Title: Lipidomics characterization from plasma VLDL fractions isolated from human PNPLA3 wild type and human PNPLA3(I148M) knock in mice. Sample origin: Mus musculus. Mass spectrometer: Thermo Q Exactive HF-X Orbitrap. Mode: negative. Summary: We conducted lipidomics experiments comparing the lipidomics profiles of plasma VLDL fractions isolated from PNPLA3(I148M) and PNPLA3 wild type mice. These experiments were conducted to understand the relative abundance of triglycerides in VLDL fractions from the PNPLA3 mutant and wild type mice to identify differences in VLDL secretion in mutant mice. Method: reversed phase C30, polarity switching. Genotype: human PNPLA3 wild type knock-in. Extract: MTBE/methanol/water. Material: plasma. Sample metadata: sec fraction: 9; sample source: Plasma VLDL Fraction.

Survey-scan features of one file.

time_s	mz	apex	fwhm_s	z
632	845.5906	9.5e4	9	-
632	582.9091	7.8e4	7	-
632	253.1447	7.1e4	9	-
632	203.0600	5.1e4	9	-
633	243.0604	9.4e4	70	-
634	249.9638	1.3e5	10	-
634	249.1187	9.6e4	15	-
635	838.9488	7.0e4	10	-
635	582.8825	6.0e4	4	-
636	249.0098	1.5e5	37	-
637	224.9519	1.3e5	13	-
637	304.9143	8.8e4	27	-
637	284.9429	8.1e4	16	-
637	294.9537	6.9e4	6	-
637	346.9974	6.3e4	7	-
637	229.0083	5.0e4	4	-
638	330.1119	9.3e4	27	-
638	230.0415	6.4e4	19	-
639	248.8306	1.0e5	25	-
639	208.0726	9.1e4	49	-
639	472.9361	7.6e4	55	-
639	280.0897	6.7e4	8	-
640	357.0643	7.3e4	11	-
641	299.0979	9.4e4	24	-
642	652.8286	7.6e4	6	-
643	262.9895	7.0e4	7	-
645	756.9451	6.7e4	10	-
645	582.9084	5.6e4	8	-
645	230.0414	6.5e4	5	-
646	500.9065	8.2e4	41	-
647	249.9639	8.0e4	7	-
647	616.8702	8.0e4	6	-
648	466.9448	7.8e4	41	-
648	492.8563	5.2e4	11	-
649	814.6025	6.6e4	17	-
651	550.8806	1.1e5	15	-
651	236.9299	7.2e4	30	-
651	346.9973	6.3e4	5	-
651	439.4163	5.6e4	11	-
651	209.1542	5.1e4	5	-
652	446.9067	2.0e5	4	-
652	249.9637	1.1e5	10	-
652	248.9327	7.0e4	10	-
652	399.9599	5.1e4	17	-
653	224.9509	1.3e5	9	-
655	756.9458	7.2e4	6	-
656	243.0606	7.6e4	12	-
656	590.8978	6.1e4	8	-
656	458.8949	6.1e4	8	-
657	838.9488	8.6e4	17	-
658	231.0485	5.5e4	5	-
659	845.5904	7.3e4	6	-
659	576.8834	6.5e4	7	-
660	248.8268	8.9e4	13	-
660	727.6005	7.6e4	27	-
660	372.1272	5.6e4	6	-
660	249.9638	8.4e4	7	-
660	367.1351	8.3e4	21	-
660	278.1111	7.0e4	5	-
663	331.9732	1.2e5	103	-
663	249.2142	1.1e5	30	-
663	353.9548	8.6e4	18	-
665	640.8102	8.2e4	16	-
665	552.9423	7.5e4	38	-
665	372.1278	6.0e4	5	-
668	249.0099	1.5e5	9	-
668	248.7295	1.5e5	27	-
668	550.8809	1.0e5	10	-
668	346.9976	6.9e4	10	-
668	357.0645	8.9e4	23	-
668	610.8431	6.1e4	15	-
668	303.9143	5.1e4	8	-
669	301.5248	7.8e4	4	-
669	369.1029	6.0e4	19	-
670	642.8075	6.5e4	7	-
671	248.8300	1.1e5	19	-
671	455.4111	6.3e4	9	-
671	590.8983	6.0e4	5	-
672	245.9890	8.6e4	16	-
673	514.9215	6.4e4	12	-
674	224.9525	1.5e5	34	-
674	262.9897	8.6e4	19	-
674	482.9577	8.4e4	29	-
674	362.8760	7.2e4	12	-
674	231.0482	5.8e4	18	-
675	330.1121	7.1e4	18	-
675	367.1353	7.0e4	6	-
676	250.1603	1.0e5	78	-
676	250.9806	7.9e4	5	-
676	247.7952	7.8e4	14	-
676	534.9315	5.3e4	11	-
677	242.1766	9.9e4	35	-
677	756.9455	9.0e4	13	-
677	540.8579	7.5e4	24	-
677	237.0758	7.1e4	10	-
679	248.9365	1.6e5	5	-
679	267.0680	9.0e4	40	-
679	439.4159	8.0e4	14	-
680	372.1279	6.0e4	7	-
680	218.0781	5.5e4	12	-
681	236.9300	8.5e4	8	-
681	458.8946	7.9e4	24	-
682	287.0696	6.1e4	17	-
682	316.9611	5.5e4	6	-
683	735.5825	1.0e5	8	-
683	357.1158	7.2e4	6	-
683	658.8188	8.1e4	5	-
683	814.6020	8.0e4	8	-
683	550.8810	7.2e4	10	-
684	550.9453	7.5e4	5	-
684	376.0682	7.4e4	27	-
684	301.5253	6.1e4	6	-
686	245.9891	7.9e4	17	-
686	253.1449	7.9e4	17	-
686	756.9460	5.2e4	18	-
687	378.9189	1.7e5	46	-
687	483.4425	6.8e4	8	-
687	290.1197	5.9e4	5	-
688	250.1598	7.0e4	9	-
689	325.1846	9.0e4	27	-
689	249.1170	8.4e4	5	-
689	304.9141	8.0e4	8	-
689	314.9094	7.7e4	11	-
690	610.8432	5.5e4	6	-
691	249.9636	9.7e4	9	-
691	840.9460	7.0e4	11	-
691	212.9649	6.5e4	57	-
692	224.9489	1.4e5	20	-
692	562.8748	8.7e4	58	-
692	243.0605	6.7e4	23	-
693	208.0725	6.9e4	8	-
694	247.7956	6.4e4	4	-
694	357.0646	6.1e4	20	-
695	367.1352	8.6e4	20	-
695	230.0415	7.6e4	29	-
696	228.9053	9.4e4	16	-
697	353.9550	9.6e4	25	-
697	346.9975	8.1e4	15	-
698	376.0680	5.9e4	5	-
698	472.9359	4.8e4	7	-
698	284.9429	7.6e4	13	-
699	248.7298	1.7e5	24	-
699	582.9091	7.1e4	19	-
699	369.1031	6.6e4	11	-
699	253.1450	5.7e4	7	-
700	249.9640	9.9e4	8	-
700	301.5252	6.7e4	16	-
702	224.9523	1.4e5	19	-
702	330.1120	7.1e4	15	-
702	688.9585	5.8e4	7	-
703	550.8805	1.0e5	26	-
704	362.8763	1.1e5	7	-
704	222.8783	1.0e5	11	-
704	311.1692	9.3e4	33	-
704	439.4163	7.9e4	6	-
704	550.9449	5.3e4	10	-
704	209.1542	5.1e4	10	-
705	249.2141	1.0e5	42	-
705	582.8828	6.0e4	8	-
706	236.9299	1.3e5	20	-
706	250.9806	1.2e5	35	-
706	299.9191	1.1e5	4	-
706	735.5819	8.1e4	17	-
706	455.4120	7.7e4	11	-
706	242.1766	7.6e4	7	-
706	317.0967	7.2e4	8	-
706	314.9093	7.0e4	9	-
706	237.0757	6.3e4	19	-
706	640.8108	5.0e4	8	-
706	303.9141	8.5e4	6	-
707	658.8191	6.7e4	11	-
707	500.9068	5.1e4	5	-
708	472.9363	8.0e4	18	-
708	304.9143	6.8e4	9	-
709	367.1352	8.1e4	7	-
709	456.8982	6.9e4	7	-
709	483.4432	6.9e4	10	-
710	249.0234	1.6e5	80	-
710	243.0606	7.1e4	12	-
712	576.8831	6.2e4	4	-
712	202.9180	5.0e4	8	-
713	247.7947	9.3e4	26	-
713	224.9497	1.4e5	27	-
713	642.8071	5.8e4	11	-
714	814.6026	7.2e4	14	-
715	249.9639	1.1e5	9	-
715	397.3691	7.4e4	22	-
716	838.9486	9.6e4	55	-
716	259.9360	5.9e4	8	-
716	229.0083	5.6e4	6	-
717	357.1168	7.8e4	5	-
718	249.9636	1.2e5	4	-
718	384.9485	8.7e4	111	-
719	287.0984	6.2e4	15	-
720	393.9434	7.2e4	3	-
721	732.6267	1.2e5	25	-
721	843.5939	9.9e4	17	-
721	362.8763	7.2e4	19	-
721	231.0488	5.5e4	8	-
721	467.4483	5.0e4	8	-
722	236.9298	1.0e5	19	-
722	652.8289	8.8e4	42	-
723	812.6292	1.1e5	28	-
723	372.1276	7.5e4	6	-
723	221.9995	7.5e4	5	-
723	722.5887	7.3e4	15	-
723	507.2073	5.3e4	8	-
723	455.1520	5.0e4	10	-
724	747.6131	2.1e5	20	-
724	249.9639	1.1e5	4	-
724	200.9191	6.3e4	9	-
726	248.9364	1.7e5	7	-
726	452.9236	1.1e5	25	-
726	242.1766	9.8e4	52	-
726	253.1448	7.2e4	21	-
727	656.8233	1.4e5	22	-
727	346.9975	7.8e4	32	-
728	514.8942	1.2e5	33	-
728	294.9539	9.8e4	26	-
728	362.9419	4.9e4	12	-
728	249.0143	1.2e5	16	-
728	747.5691	9.7e4	9	-
728	642.8078	7.5e4	18	-
728	278.1112	6.4e4	5	-
729	403.0934	9.7e4	16	-
729	228.9053	6.4e4	6	-
730	414.1250	5.8e4	7	-
731	249.9638	1.2e5	9	-
731	243.0605	9.0e4	7	-
731	658.8206	8.6e4	5	-
731	640.8106	7.8e4	22	-
732	353.9548	8.7e4	26	-
732	237.0758	8.4e4	17	-
733	721.5871	1.4e5	22	-
733	538.8377	1.0e5	11	-
733	610.8437	9.4e4	14	-
734	208.0726	1.5e5	15	-
734	534.9301	1.4e5	14	-
734	248.8275	1.1e5	35	-
734	726.6448	1.1e5	54	-
734	576.8164	1.0e5	11	-
734	524.8200	1.0e5	10	-
734	622.7966	1.0e5	10	-
734	488.8623	9.8e4	11	-
734	426.9307	8.5e4	10	-
734	317.0827	7.8e4	13	-
734	488.9490	7.3e4	10	-
735	534.8673	1.9e5	11	-
735	540.8335	1.5e5	11	-
735	439.4162	1.4e5	17	-
735	358.0859	1.1e5	21	-
735	284.9429	1.0e5	35	-
735	510.8656	8.9e4	10	-
735	262.9897	8.3e4	23	-
735	530.8112	7.5e4	10	-
736	470.9132	2.0e5	11	-
736	566.8928	1.8e5	10	-
736	568.8919	1.6e5	19	-
736	564.8957	1.5e5	11	-
736	555.8773	1.3e5	12	-
736	474.9333	1.2e5	11	-
736	496.8505	1.2e5	12	-
736	539.8650	1.1e5	10	-
736	528.8137	1.1e5	11	-
736	411.3853	1.1e5	22	-
736	701.5855	1.1e5	63	-
736	483.4429	1.1e5	25	-
736	249.1177	1.0e5	58	-
736	598.8576	9.7e4	9	-
736	397.3690	9.2e4	19	-
736	239.1295	8.2e4	12	-
736	294.1794	8.2e4	12	-
736	496.9739	8.1e4	11	-
736	524.9073	6.9e4	9	-
736	578.8133	6.4e4	9	-
736	624.7936	5.6e4	6	-
736	770.9612	1.3e5	19	-
736	844.9486	1.1e5	12	-
736	458.9560	1.0e5	6	-
736	413.0908	9.9e4	10	-
736	528.4697	9.2e4	11	-
736	514.9000	5.5e4	7	-
737	504.8755	2.1e5	11	-
737	574.8195	1.9e5	11	-
737	474.9073	1.7e5	10	-
737	507.2077	1.3e5	15	-
737	424.9340	1.1e5	11	-
737	253.1449	1.1e5	16	-
737	342.0533	1.0e5	18	-
737	209.1542	9.0e4	16	-
737	620.7996	8.5e4	11	-
737	467.4478	7.8e4	23	-
737	287.0985	7.8e4	24	-
737	300.0816	7.8e4	46	-
737	510.8909	7.0e4	9	-
738	572.8223	2.1e5	11	-
738	460.8920	2.1e5	11	-
738	212.9790	2.1e5	20	-
738	530.9348	1.7e5	11	-
738	526.8167	1.5e5	8	-
738	722.6179	1.5e5	12	1
738	517.9223	1.4e5	10	-
738	570.8254	1.3e5	11	-
738	778.6386	1.3e5	12	-
738	471.9429	1.3e5	13	-
738	454.9008	1.3e5	11	-
738	422.9366	1.2e5	13	-
738	727.6011	1.1e5	15	1
738	541.8618	1.1e5	12	-
738	453.4319	1.1e5	20	-
738	735.5825	1.0e5	41	-
738	485.9583	9.5e4	10	-
738	498.9709	9.2e4	7	-
738	592.8299	8.4e4	8	-
738	448.9965	8.0e4	8	-
738	236.1058	7.7e4	9	-
738	476.9041	7.3e4	6	-
738	536.8422	7.1e4	5	-
739	590.8327	1.7e5	11	-
739	499.4362	1.4e5	12	-
739	782.6819	1.2e5	4	-
739	250.1600	1.1e5	23	-
739	434.9808	1.0e5	11	-
739	794.9513	9.9e4	19	-
739	436.9784	9.7e4	11	-
739	420.9399	7.0e4	5	-
739	528.9376	6.6e4	6	-
739	344.0909	6.2e4	6	-
740	542.8303	1.7e5	11	-
740	555.4984	1.3e5	13	-
740	600.8540	1.2e5	10	-
740	450.9939	7.7e4	8	-
741	519.9194	1.8e5	11	-
741	602.8523	1.7e5	10	-
741	527.4672	1.7e5	12	-
741	503.9072	1.7e5	11	-
741	688.9581	1.2e5	16	-
741	521.9159	9.9e4	12	-
741	250.9805	9.8e4	17	-
741	772.9587	8.8e4	12	-
741	457.1671	8.6e4	9	-
741	544.8519	8.2e4	10	-
741	455.1522	7.8e4	19	-
741	384.0838	7.6e4	5	-
741	427.1567	7.6e4	7	-
741	638.8113	7.2e4	6	-
741	699.6185	6.7e4	21	-
742	224.9471	1.5e5	59	-
742	455.4114	1.2e5	18	-
742	299.9192	1.1e5	20	-
742	290.1195	9.7e4	12	-
742	467.9485	7.9e4	13	-
742	315.0820	6.7e4	20	-
743	876.5237	1.6e5	8	-
743	369.1031	1.2e5	17	-
743	372.1271	9.7e4	12	-
743	793.6303	8.9e4	13	-
743	400.1088	6.1e4	14	-
743	443.1516	1.4e5	15	-
743	245.9891	1.0e5	67	-
743	386.1299	8.5e4	7	-
743	632.8827	6.2e4	10	-
744	813.5987	2.0e5	13	1
744	624.8598	1.2e5	13	-
744	238.0080	1.2e5	31	-
744	345.9828	7.5e4	7	-
744	619.8710	5.7e4	11	-
745	622.8619	2.1e5	11	-
745	560.8769	2.0e5	7	-
745	357.0645	1.6e5	20	-
745	654.8261	1.5e5	20	-
745	355.0871	1.0e5	28	-
745	317.0967	9.9e4	41	-
745	590.8981	9.3e4	13	-
745	414.1249	6.7e4	21	-
745	944.5086	5.1e4	4	-
746	656.8231	1.3e5	25	-
746	642.8072	9.4e4	11	-
746	540.9241	7.5e4	12	-
746	783.5955	6.1e4	5	-
747	249.9637	1.4e5	6	-
747	576.8826	7.1e4	16	-
747	602.8538	6.7e4	16	-
748	325.1844	8.5e4	28	-
748	562.8743	8.1e4	6	-
748	228.9052	6.5e4	9	-
749	294.9538	1.1e5	15	-
749	762.5097	6.1e4	5	-
750	231.0484	6.1e4	6	-
751	285.9094	6.3e4	5	-
753	249.9638	1.0e5	8	-
753	616.8706	9.1e4	29	-
756	640.8103	1.0e5	21	-
756	212.9649	7.7e4	52	-
756	362.9417	7.2e4	6	-
756	535.9343	4.8e4	6	-
757	452.9233	9.9e4	39	-
757	582.8825	6.0e4	21	-
758	249.0097	1.7e5	11	-
758	237.0757	7.3e4	39	-
